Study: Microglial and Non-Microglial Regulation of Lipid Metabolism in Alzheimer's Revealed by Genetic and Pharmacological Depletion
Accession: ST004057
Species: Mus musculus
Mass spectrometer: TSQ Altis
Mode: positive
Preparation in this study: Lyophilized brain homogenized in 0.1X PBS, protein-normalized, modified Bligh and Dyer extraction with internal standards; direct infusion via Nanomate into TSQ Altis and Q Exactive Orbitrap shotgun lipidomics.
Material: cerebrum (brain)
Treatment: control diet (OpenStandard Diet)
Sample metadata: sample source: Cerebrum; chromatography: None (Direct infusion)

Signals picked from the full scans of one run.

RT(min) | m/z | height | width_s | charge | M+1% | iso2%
6.84 | 613.9 | 1.8e5 | 7 | - | - | -
6.85 | 730.3 | 4.5e5 | 6 | - | - | -
6.85 | 866.0 | 2.2e5 | 9 | - | - | -
6.85 | 880.2 | 2.2e5 | 15 | - | - | -
6.85 | 918.8 | 2.1e5 | 5 | - | - | -
6.85 | 991.3 | 1.8e5 | 8 | - | - | -
6.87 | 674.8 | 3.1e5 | 7 | - | - | -
6.87 | 853.1 | 2.3e5 | 11 | - | - | -
6.87 | 920.1 | 2.2e5 | 9 | - | - | -
6.87 | 625.7 | 2.1e5 | 10 | - | - | -
6.87 | 905.0 | 2.1e5 | 14 | - | - | -
6.88 | 883.7 | 2.9e5 | 4 | - | - | -
6.88 | 688.3 | 2.8e5 | 8 | - | - | -
6.88 | 885.3 | 2.6e5 | 15 | - | - | -
6.88 | 860.4 | 2.1e5 | 9 | - | - | -
6.88 | 923.0 | 2.0e5 | 6 | - | - | -
6.89 | 637.1 | 2.1e5 | 7 | - | - | -
6.92 | 863.6 | 6.6e5 | 3 | - | - | -
6.93 | 897.0 | 1.9e5 | 3 | - | - | -
6.93 | 922.6 | 1.9e5 | 13 | - | - | -
